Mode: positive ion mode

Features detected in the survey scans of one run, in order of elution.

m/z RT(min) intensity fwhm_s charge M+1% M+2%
437.194 7.68 7.4e3 3 - - -
574.383 7.68 5.6e3 3 - - -
874.547 7.68 5.4e3 4 - - -
528.340 7.68 4.7e3 4 - - -
588.432 7.68 3.8e3 2 - - -
730.536 7.68 3.1e4 36 1 28 -
583.323 7.68 2.9e4 9 1 27 5
850.549 7.68 1.9e4 4 - - -
343.286 7.68 1.8e4 25 2 48 -
361.234 7.68 1.6e4 11 - - -
437.301 7.68 1.6e4 11 1 36 -
459.283 7.68 1.3e4 9 1 34 -
546.483 7.68 1.3e4 5 1 36 -
161.132 7.68 1.2e4 3 - - -
748.523 7.68 1.2e4 37 1 52 -
744.588 7.68 1.2e4 25 1 40 79
605.548 7.68 1.1e4 30 - - -
627.532 7.68 1.1e4 28 1 47 -
344.243 7.68 9.8e3 3 1 32 18
301.075 7.68 9.6e3 24 1 20 -
179.141 7.68 8.7e3 3 - - -
259.242 7.68 8.1e3 2 - - -
723.494 7.68 7.9e3 3 - - -
724.515 7.68 7.8e3 5 - - -
221.227 7.68 7.7e3 3 - - -
360.221 7.68 7.6e3 3 - - -
876.566 7.68 7.3e3 4 1 40 36
376.317 7.68 7.0e3 4 1 26 -
836.606 7.68 6.8e3 4 - - -
341.161 7.68 6.8e3 4 - - -
614.452 7.68 6.5e3 4 - - -
543.477 7.68 6.4e3 3 1 40 -
119.085 7.68 6.2e3 3 - - -
774.540 7.68 6.1e3 29 1 29 -
303.217 7.68 5.8e3 3 - - -
711.540 7.68 5.8e3 3 - - -
203.179 7.68 5.3e3 4 - - -
421.265 7.68 5.3e3 11 - - -
796.618 7.68 5.0e3 4 1 36 -
181.157 7.68 4.8e3 2 - - -
721.467 7.68 4.7e3 3 - - -
795.508 7.68 4.7e3 5 - - -
121.100 7.68 4.7e3 3 - - -
336.166 7.68 4.1e3 4 - - -
401.284 7.68 4.1e3 6 - - -
725.830 7.69 3.0e4 3 1 8 -
341.304 7.69 2.8e4 12 1 20 -
335.165 7.69 2.3e4 4 1 20 -
536.370 7.69 2.0e4 3 - - -
788.615 7.69 2.0e4 33 1 38 -
481.266 7.69 1.8e4 3 1 22 -
666.480 7.69 1.8e4 3 1 34 -
790.559 7.69 1.7e4 4 1 36 -
872.535 7.69 1.5e4 4 1 40 -
742.545 7.69 1.4e4 3 1 35 -
175.148 7.69 1.4e4 3 - - -
728.518 7.69 1.4e4 3 1 33 -
393.200 7.69 1.4e4 3 1 20 -
856.574 7.69 1.4e4 3 1 27 -
804.833 7.69 1.3e4 3 - - -
792.582 7.69 1.3e4 3 - - -
816.584 7.69 1.3e4 3 1 34 39
189.164 7.69 1.2e4 3 - - -
395.350 7.69 1.2e4 3 1 29 -
639.386 7.69 1.1e4 3 - - -
193.158 7.69 1.1e4 3 - - -
740.546 7.69 1.1e4 3 - - -
149.132 7.69 9.8e3 3 - - -
207.174 7.69 9.5e3 3 - - -
147.116 7.69 9.4e3 3 - - -
163.148 7.69 8.8e3 3 - - -
802.532 7.69 8.8e3 3 - - -
770.497 7.69 8.1e3 25 - - -
133.101 7.69 7.8e3 3 - - -
780.831 7.69 7.8e3 3 - - -
745.476 7.69 7.5e3 2 - - -
814.565 7.69 7.1e3 4 - - -
465.236 7.69 6.6e3 3 - - -
461.186 7.69 6.6e3 3 - - -
577.518 7.69 6.5e3 17 1 43 -
338.346 7.69 6.1e3 2 - - -
135.117 7.69 6.1e3 4 - - -
641.386 7.69 6.1e3 3 - - -
165.128 7.69 5.8e3 3 - - -
709.374 7.69 5.8e3 3 1 41 -
599.501 7.69 5.5e3 6 1 41 -
105.070 7.69 5.5e3 3 - - -
941.603 7.69 5.1e3 3 1 57 51
524.464 7.69 4.9e3 2 1 54 -
109.101 7.69 4.6e3 3 - - -
91.054 7.69 4.6e3 3 - - -
896.531 7.69 4.5e3 4 - - -
601.517 7.69 4.4e3 19 - - -
813.560 7.69 4.2e3 3 - - -
167.142 7.69 3.8e3 3 - - -
803.516 7.69 3.7e3 3 - - -
158.155 7.69 3.7e3 14 - - -
629.546 7.69 3.6e3 33 - - -
794.567 7.69 1.7e4 4 - - -
565.312 7.69 1.6e4 10 1 29 -
